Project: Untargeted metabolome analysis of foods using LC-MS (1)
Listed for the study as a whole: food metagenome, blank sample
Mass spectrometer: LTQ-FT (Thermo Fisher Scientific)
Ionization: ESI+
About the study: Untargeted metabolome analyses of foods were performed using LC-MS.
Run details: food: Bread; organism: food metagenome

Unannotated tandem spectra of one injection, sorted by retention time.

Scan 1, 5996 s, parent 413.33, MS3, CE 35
175.052 ... 14%, 238.954 ... 4%, 313.290 ... 100%

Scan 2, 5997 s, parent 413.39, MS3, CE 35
165.227 ... 4%, 175.062 ... 8%, 257.185 ... 4%, 313.325 ... 100%, 395.881 ... 9%

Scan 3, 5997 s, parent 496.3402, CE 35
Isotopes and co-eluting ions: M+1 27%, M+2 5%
184.010 ... 87%, 478.415 ... 100%

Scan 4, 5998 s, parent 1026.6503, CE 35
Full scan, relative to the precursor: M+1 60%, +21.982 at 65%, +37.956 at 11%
733.585 ... 73%, 741.606 ... 68%, 881.407 ... 100%, 924.020 ... 65%, 1009.590 ... 88%

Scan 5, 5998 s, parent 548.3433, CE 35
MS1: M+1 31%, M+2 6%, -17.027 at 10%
275.114 ... 40%, 276.185 ... 8%, 413.346 ... 94%, 414.318 ... 100%

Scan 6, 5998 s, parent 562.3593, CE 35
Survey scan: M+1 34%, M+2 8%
175.009 ... 4%, 275.105 ... 25%, 413.382 ... 100%, 543.351 ... 6%, 544.713 ... 9%

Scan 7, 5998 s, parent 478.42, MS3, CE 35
162.982 ... 4%, 283.247 ... 4%, 419.397 ... 100%

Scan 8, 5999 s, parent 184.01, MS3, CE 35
60.520 ... 4%, 70.947 ... 4%, 85.992 ... 100%, 124.940 ... 28%

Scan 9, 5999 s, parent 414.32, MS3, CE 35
174.944 ... 7%, 176.079 ... 3%, 258.122 ... 4%, 313.284 ... 30%, 314.386 ... 100%

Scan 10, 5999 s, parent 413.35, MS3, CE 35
175.038 ... 10%, 239.171 ... 3%, 257.250 ... 4%, 313.368 ... 100%

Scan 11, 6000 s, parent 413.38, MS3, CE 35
234.488 ... 3%, 239.112 ... 4%, 313.377 ... 100%

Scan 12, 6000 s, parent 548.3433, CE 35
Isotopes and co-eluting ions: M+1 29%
275.033 ... 25%, 276.060 ... 13%, 413.330 ... 100%, 414.299 ... 83%, 530.961 ... 3%
536.588 ... 4%

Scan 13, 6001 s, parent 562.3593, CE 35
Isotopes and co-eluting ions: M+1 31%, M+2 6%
275.156 ... 22%, 413.384 ... 100%

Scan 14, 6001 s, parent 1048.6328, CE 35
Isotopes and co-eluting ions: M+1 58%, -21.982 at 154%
459.235 ... 8%, 460.445 ... 35%, 518.317 ... 100%, 519.171 ... 63%, 937.884 ... 5%
988.070 ... 13%

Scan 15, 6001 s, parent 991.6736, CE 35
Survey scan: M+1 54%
283.846 ... 6%, 478.256 ... 9%, 479.447 ... 11%, 495.717 ... 16%, 496.394 ... 100%
497.393 ... 20%, 510.234 ... 11%, 679.460 ... 4%, 680.308 ... 17%, 933.567 ... 3%

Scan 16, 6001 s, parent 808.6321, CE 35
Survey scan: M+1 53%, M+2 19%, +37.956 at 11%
419.400 ... 6%, 496.459 ... 100%

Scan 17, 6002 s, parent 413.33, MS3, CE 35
175.030 ... 26%, 257.194 ... 8%, 313.384 ... 100%

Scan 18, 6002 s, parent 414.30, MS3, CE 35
107.779 ... 6%, 148.095 ... 6%, 174.871 ... 7%, 176.031 ... 4%, 239.354 ... 5%
240.377 ... 6%, 313.459 ... 35%, 314.447 ... 100%

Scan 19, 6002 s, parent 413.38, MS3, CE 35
174.859 ... 23%, 239.079 ... 18%, 257.172 ... 5%, 313.344 ... 100%

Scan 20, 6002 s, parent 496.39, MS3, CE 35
184.106 ... 100%, 419.486 ... 7%, 478.450 ... 86%

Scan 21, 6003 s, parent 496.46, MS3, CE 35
419.350 ... 100%, 437.228 ... 20%, 478.471 ... 35%

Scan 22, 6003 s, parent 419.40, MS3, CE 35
141.054 ... 5%, 167.017 ... 32%, 181.280 ... 8%, 347.447 ... 6%, 401.314 ... 9%
403.300 ... 100%

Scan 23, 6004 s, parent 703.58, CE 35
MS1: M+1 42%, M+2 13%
386.977 ... 8%, 449.729 ... 8%, 491.177 ... 4%, 497.148 ... 13%, 520.765 ... 6%
548.053 ... 4%, 562.519 ... 6%, 583.467 ... 6%, 658.677 ... 7%, 685.518 ... 100%

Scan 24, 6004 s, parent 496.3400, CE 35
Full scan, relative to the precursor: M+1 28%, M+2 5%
184.006 ... 100%, 185.068 ... 19%, 478.519 ... 58%, 479.426 ... 76%

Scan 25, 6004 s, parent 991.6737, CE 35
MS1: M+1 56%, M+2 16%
478.467 ... 34%, 496.298 ... 100%, 510.359 ... 5%, 679.363 ... 19%

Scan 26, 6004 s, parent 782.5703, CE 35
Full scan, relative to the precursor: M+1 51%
262.228 ... 67%, 332.271 ... 100%, 442.437 ... 43%, 496.199 ... 59%, 500.675 ... 59%
518.441 ... 55%, 529.118 ... 91%, 531.099 ... 78%, 665.489 ... 50%, 763.973 ... 44%

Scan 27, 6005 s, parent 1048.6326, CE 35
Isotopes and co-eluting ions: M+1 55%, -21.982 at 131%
459.260 ... 14%, 460.077 ... 5%, 518.316 ... 100%, 519.325 ... 53%, 903.544 ... 3%

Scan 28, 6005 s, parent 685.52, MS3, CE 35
449.424 ... 47%, 626.289 ... 100%, 671.449 ... 40%

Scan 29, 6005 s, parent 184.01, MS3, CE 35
59.904 ... 8%, 85.995 ... 100%, 124.930 ... 56%, 166.020 ... 14%

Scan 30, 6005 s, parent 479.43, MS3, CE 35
162.870 ... 3%, 283.318 ... 4%, 284.371 ... 4%, 419.348 ... 13%, 420.373 ... 100%

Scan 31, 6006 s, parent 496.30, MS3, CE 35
184.104 ... 87%, 478.465 ... 100%

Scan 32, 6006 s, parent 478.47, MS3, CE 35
204.600 ... 4%, 283.344 ... 11%, 388.545 ... 6%, 419.245 ... 100%, 419.853 ... 5%

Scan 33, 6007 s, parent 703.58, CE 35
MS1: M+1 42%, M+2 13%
331.135 ... 6%, 390.404 ... 3%, 491.400 ... 5%, 492.506 ... 5%, 503.469 ... 9%
509.399 ... 4%, 543.677 ... 4%, 594.382 ... 4%, 685.462 ... 100%, 686.331 ... 10%

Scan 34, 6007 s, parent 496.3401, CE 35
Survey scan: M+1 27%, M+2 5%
184.005 ... 100%, 185.102 ... 6%, 478.402 ... 93%, 479.462 ... 43%

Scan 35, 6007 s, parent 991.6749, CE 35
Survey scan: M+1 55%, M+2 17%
478.350 ... 43%, 496.366 ... 100%, 510.394 ... 15%, 679.353 ... 18%

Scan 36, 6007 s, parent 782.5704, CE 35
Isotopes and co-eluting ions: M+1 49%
262.099 ... 100%, 263.193 ... 49%, 379.466 ... 15%, 441.327 ... 16%, 469.396 ... 21%
478.184 ... 17%, 496.351 ... 24%, 504.455 ... 26%, 526.336 ... 21%, 748.317 ... 26%

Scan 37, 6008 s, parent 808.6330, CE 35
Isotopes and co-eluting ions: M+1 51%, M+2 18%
419.464 ... 5%, 496.416 ... 100%

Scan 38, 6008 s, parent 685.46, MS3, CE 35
502.550 ... 18%, 531.529 ... 13%, 626.586 ... 100%, 663.127 ... 14%

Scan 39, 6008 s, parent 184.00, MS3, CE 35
59.895 ... 17%, 70.842 ... 4%, 85.920 ... 100%, 124.865 ... 36%, 166.031 ... 8%

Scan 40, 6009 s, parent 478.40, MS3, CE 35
162.930 ... 7%, 283.396 ... 3%, 338.289 ... 3%, 419.262 ... 100%, 420.362 ... 60%

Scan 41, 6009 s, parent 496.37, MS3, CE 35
184.051 ... 96%, 478.449 ... 100%

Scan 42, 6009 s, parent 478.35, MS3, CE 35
162.930 ... 5%, 283.587 ... 18%, 419.334 ... 100%

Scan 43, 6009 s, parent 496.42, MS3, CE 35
419.388 ... 100%, 437.286 ... 23%, 478.490 ... 24%

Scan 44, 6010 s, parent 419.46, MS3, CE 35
113.767 ... 4%, 139.805 ... 4%, 166.855 ... 13%, 208.625 ... 4%, 209.487 ... 8%
222.786 ... 3%, 291.435 ... 7%, 294.907 ... 4%, 403.418 ... 100%

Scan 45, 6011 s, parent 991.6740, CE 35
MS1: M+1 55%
478.392 ... 35%, 496.253 ... 100%, 510.334 ... 5%, 679.206 ... 19%, 932.599 ... 3%

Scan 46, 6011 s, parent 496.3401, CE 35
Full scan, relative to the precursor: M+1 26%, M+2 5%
184.019 ... 100%, 185.108 ... 6%, 478.406 ... 94%, 479.421 ... 38%

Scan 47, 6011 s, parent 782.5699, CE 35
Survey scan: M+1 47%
369.247 ... 21%, 437.157 ... 20%, 470.211 ... 53%, 488.310 ... 35%, 489.508 ... 17%
526.328 ... 26%, 531.143 ... 25%, 544.312 ... 17%, 663.182 ... 14%, 764.746 ... 100%

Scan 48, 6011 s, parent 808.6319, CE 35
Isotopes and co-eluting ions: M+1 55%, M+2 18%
419.435 ... 6%, 496.474 ... 100%

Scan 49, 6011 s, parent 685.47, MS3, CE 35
502.717 ... 100%, 613.810 ... 11%, 626.700 ... 19%

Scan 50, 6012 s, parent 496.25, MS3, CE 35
184.065 ... 77%, 478.393 ... 100%

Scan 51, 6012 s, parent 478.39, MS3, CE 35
283.583 ... 4%, 419.275 ... 100%

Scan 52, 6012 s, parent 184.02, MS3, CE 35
60.036 ... 12%, 85.979 ... 100%, 124.973 ... 38%, 165.956 ... 9%

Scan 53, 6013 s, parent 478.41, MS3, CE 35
162.954 ... 4%, 283.301 ... 6%, 419.270 ... 100%, 420.374 ... 22%

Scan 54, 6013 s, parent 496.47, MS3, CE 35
419.444 ... 100%, 437.361 ... 21%, 478.501 ... 28%

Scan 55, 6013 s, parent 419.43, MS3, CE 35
167.049 ... 12%, 347.142 ... 3%, 403.400 ... 100%

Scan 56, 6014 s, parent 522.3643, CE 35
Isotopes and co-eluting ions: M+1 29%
487.314 ... 100%, 503.543 ... 4%, 504.635 ... 3%

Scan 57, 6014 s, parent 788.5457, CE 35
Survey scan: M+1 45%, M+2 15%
603.517 ... 100%, 771.567 ... 3%

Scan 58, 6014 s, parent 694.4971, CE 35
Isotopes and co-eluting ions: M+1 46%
607.306 ... 7%, 662.897 ... 13%, 663.500 ... 100%

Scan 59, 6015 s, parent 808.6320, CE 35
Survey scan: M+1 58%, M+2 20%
419.371 ... 4%, 496.414 ... 100%, 497.417 ... 36%

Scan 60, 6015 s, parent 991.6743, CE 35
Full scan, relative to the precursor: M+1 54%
478.411 ... 33%, 479.404 ... 34%, 496.282 ... 100%, 497.300 ... 98%, 498.347 ... 15%
510.472 ... 5%, 511.458 ... 6%, 679.224 ... 13%, 680.376 ... 20%, 933.523 ... 6%

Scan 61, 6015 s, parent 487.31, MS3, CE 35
175.043 ... 7%, 231.033 ... 10%, 313.391 ... 100%, 369.160 ... 5%, 387.233 ... 8%
413.296 ... 6%, 469.412 ... 42%

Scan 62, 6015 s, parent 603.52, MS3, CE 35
177.218 ... 13%, 190.594 ... 23%, 245.012 ... 100%, 245.709 ... 21%, 263.396 ... 24%
265.234 ... 100%, 266.780 ... 13%, 272.164 ... 20%, 321.416 ... 25%, 529.696 ... 14%

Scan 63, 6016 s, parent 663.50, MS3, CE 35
495.374 ... 4%, 551.257 ... 46%, 607.299 ... 100%

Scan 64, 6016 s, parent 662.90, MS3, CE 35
495.213 ... 14%, 551.313 ... 53%, 607.305 ... 100%

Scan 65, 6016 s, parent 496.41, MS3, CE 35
419.363 ... 100%, 420.441 ... 6%, 437.282 ... 19%, 478.502 ... 25%

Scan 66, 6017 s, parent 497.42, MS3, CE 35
419.428 ... 25%, 420.395 ... 100%, 438.320 ... 22%, 479.397 ... 38%

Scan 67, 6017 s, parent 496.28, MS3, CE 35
183.985 ... 100%, 478.413 ... 89%

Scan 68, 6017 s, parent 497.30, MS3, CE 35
184.049 ... 100%, 185.096 ... 32%, 430.302 ... 17%, 479.320 ... 97%

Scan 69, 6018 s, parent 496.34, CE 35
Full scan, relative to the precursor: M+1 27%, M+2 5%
183.999 ... 82%, 478.451 ... 100%

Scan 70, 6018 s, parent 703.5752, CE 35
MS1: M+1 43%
226.936 ... 3%, 563.668 ... 13%, 565.270 ... 3%, 589.299 ... 3%, 603.528 ... 3%
626.597 ... 8%, 685.431 ... 100%, 686.661 ... 25%

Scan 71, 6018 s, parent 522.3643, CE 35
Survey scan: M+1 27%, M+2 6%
487.284 ... 100%, 503.452 ... 3%

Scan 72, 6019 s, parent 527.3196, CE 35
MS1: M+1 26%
215.072 ... 51%, 215.999 ... 4%, 417.080 ... 3%, 453.396 ... 16%, 509.268 ... 100%
510.351 ... 23%

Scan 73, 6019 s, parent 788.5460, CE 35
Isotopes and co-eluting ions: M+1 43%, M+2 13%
431.047 ... 7%, 603.578 ... 100%, 645.643 ... 4%

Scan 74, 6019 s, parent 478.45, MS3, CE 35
283.272 ... 6%, 419.360 ... 100%

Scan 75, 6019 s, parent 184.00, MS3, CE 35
59.956 ... 7%, 86.000 ... 100%, 124.867 ... 57%, 165.999 ... 9%

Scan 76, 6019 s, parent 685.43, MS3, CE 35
278.866 ... 5%, 397.670 ... 8%, 425.259 ... 10%, 502.570 ... 100%, 562.287 ... 13%
626.638 ... 87%

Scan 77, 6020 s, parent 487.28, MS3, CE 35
174.843 ... 3%, 231.085 ... 11%, 239.285 ... 5%, 313.332 ... 100%, 369.336 ... 10%
387.399 ... 6%, 413.340 ... 11%, 469.339 ... 54%

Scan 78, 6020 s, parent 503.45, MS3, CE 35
162.899 ... 18%, 370.750 ... 18%, 444.421 ... 100%, 445.462 ... 54%

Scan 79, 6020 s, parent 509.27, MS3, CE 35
177.070 ... 18%, 182.819 ... 10%, 185.643 ... 12%, 221.015 ... 7%, 239.133 ... 29%
309.270 ... 14%, 327.121 ... 100%, 360.918 ... 9%, 403.686 ... 8%, 421.222 ... 19%

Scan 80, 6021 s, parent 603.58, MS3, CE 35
240.232 ... 49%, 263.209 ... 92%, 265.491 ... 71%, 267.217 ... 36%, 277.044 ... 59%
319.344 ... 100%, 323.390 ... 45%, 341.483 ... 35%, 511.118 ... 56%, 529.080 ... 49%

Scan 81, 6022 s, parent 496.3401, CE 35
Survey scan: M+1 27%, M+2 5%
184.023 ... 86%, 478.388 ... 100%

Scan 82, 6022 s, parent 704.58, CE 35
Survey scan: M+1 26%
464.109 ... 4%, 505.602 ... 5%, 526.816 ... 4%, 563.567 ... 22%, 568.227 ... 3%
568.838 ... 4%, 660.737 ... 3%, 672.141 ... 4%, 685.542 ... 100%, 686.510 ... 56%

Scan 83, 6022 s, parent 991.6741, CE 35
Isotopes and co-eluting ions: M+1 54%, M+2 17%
478.417 ... 32%, 479.439 ... 6%, 496.291 ... 100%, 497.363 ... 20%, 510.285 ... 6%
679.278 ... 13%, 680.329 ... 3%

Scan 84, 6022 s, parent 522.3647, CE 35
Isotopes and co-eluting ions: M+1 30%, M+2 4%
487.390 ... 100%, 503.508 ... 3%

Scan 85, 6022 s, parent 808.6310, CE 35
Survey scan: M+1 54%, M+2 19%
419.462 ... 5%, 496.435 ... 100%, 497.533 ... 30%

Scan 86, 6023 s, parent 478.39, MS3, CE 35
283.347 ... 4%, 419.357 ... 100%

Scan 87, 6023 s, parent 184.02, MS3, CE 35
59.956 ... 6%, 85.990 ... 100%, 124.984 ... 28%, 166.068 ... 4%

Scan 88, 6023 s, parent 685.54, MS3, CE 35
487.390 ... 10%, 502.495 ... 84%, 526.049 ... 20%, 626.340 ... 100%

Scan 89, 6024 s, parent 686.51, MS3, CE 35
327.596 ... 7%, 395.322 ... 12%, 502.609 ... 31%, 542.519 ... 11%, 626.330 ... 100%
627.290 ... 14%

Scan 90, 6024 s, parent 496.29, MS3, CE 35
183.980 ... 62%, 478.473 ... 100%

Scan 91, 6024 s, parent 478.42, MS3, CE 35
163.021 ... 5%, 283.271 ... 12%, 344.222 ... 11%, 419.271 ... 100%

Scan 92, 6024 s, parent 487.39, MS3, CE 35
355.557 ... 100%

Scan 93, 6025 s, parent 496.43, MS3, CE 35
419.341 ... 100%, 437.211 ... 20%, 478.386 ... 23%

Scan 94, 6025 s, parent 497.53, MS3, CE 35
420.305 ... 100%, 438.385 ... 17%, 479.453 ... 22%

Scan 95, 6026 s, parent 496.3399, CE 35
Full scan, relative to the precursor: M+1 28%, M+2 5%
184.015 ... 90%, 478.382 ... 100%

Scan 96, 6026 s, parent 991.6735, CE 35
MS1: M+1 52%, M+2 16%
478.379 ... 30%, 479.373 ... 4%, 496.241 ... 100%, 497.272 ... 24%, 510.265 ... 8%
679.297 ... 12%, 680.323 ... 5%

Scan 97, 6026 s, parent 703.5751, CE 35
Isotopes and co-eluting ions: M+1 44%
392.448 ... 9%, 393.379 ... 3%, 447.366 ... 5%, 450.201 ... 3%, 559.210 ... 3%
563.532 ... 11%, 569.136 ... 3%, 626.162 ... 8%, 685.482 ... 100%, 686.545 ... 47%

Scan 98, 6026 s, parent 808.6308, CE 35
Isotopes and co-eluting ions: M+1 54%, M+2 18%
419.341 ... 4%, 496.433 ... 100%, 497.474 ... 27%

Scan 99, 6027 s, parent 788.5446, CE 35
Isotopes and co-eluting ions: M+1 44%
603.574 ... 100%, 770.482 ... 4%

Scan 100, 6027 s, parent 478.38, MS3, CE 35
163.026 ... 3%, 283.348 ... 4%, 419.355 ... 100%

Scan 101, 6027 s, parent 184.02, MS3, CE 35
59.917 ... 11%, 86.019 ... 100%, 124.934 ... 44%, 166.060 ... 7%

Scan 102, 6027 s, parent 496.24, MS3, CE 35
184.064 ... 77%, 478.487 ... 100%

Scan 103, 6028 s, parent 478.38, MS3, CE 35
239.040 ... 3%, 283.404 ... 7%, 419.288 ... 100%

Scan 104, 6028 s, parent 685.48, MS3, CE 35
203.175 ... 21%, 206.884 ... 17%, 264.446 ... 24%, 426.904 ... 42%, 437.556 ... 100%
502.777 ... 72%, 530.743 ... 38%, 626.367 ... 56%, 627.014 ... 54%, 667.912 ... 13%

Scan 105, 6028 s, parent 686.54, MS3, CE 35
287.353 ... 7%, 297.910 ... 5%, 502.392 ... 12%, 613.132 ... 12%, 626.296 ... 24%
627.692 ... 100%

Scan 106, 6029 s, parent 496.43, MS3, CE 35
419.424 ... 100%, 420.492 ... 4%, 437.333 ... 18%, 478.416 ... 22%

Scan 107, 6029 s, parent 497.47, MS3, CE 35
419.750 ... 22%, 420.375 ... 100%, 438.270 ... 17%, 479.498 ... 29%

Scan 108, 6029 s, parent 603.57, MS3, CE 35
227.079 ... 53%, 235.175 ... 8%, 247.387 ... 27%, 263.356 ... 24%, 265.380 ... 100%
267.082 ... 27%, 305.088 ... 10%, 321.382 ... 38%, 341.577 ... 64%, 529.800 ... 27%

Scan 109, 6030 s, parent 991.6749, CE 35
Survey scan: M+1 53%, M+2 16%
478.483 ... 47%, 479.466 ... 14%, 496.304 ... 100%, 497.381 ... 56%, 510.558 ... 7%
511.242 ... 3%, 679.397 ... 11%, 680.386 ... 4%

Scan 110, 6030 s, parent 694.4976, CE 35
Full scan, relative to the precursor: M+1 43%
607.411 ... 6%, 663.366 ... 100%

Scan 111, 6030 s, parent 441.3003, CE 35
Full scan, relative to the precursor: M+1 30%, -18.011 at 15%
207.212 ... 10%, 256.989 ... 6%, 327.317 ... 7%, 349.209 ... 6%, 367.277 ... 6%
373.332 ... 10%, 383.389 ... 6%, 385.399 ... 14%, 405.477 ... 24%, 423.255 ... 100%

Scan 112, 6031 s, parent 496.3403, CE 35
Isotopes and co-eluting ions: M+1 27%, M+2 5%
184.049 ... 75%, 185.114 ... 45%, 186.084 ... 31%, 206.921 ... 3%, 467.572 ... 4%
478.836 ... 11%, 479.491 ... 49%, 480.418 ... 100%

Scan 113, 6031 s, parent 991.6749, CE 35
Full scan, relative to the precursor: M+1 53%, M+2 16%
478.442 ... 33%, 479.483 ... 37%, 496.273 ... 87%, 497.270 ... 100%, 498.354 ... 21%
510.215 ... 10%, 679.520 ... 21%, 680.373 ... 15%, 681.338 ... 7%, 933.605 ... 10%

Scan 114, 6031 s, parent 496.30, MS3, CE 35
184.094 ... 81%, 478.346 ... 100%

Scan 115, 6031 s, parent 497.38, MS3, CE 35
184.000 ... 62%, 184.950 ... 28%, 479.440 ... 100%

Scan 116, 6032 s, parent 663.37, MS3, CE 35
495.372 ... 8%, 551.303 ... 53%, 607.285 ... 100%

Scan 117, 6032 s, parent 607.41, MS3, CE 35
495.374 ... 12%, 551.309 ... 100%

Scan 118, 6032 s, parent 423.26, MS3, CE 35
251.058 ... 91%, 313.362 ... 100%, 323.598 ... 77%, 362.359 ... 78%, 405.378 ... 82%
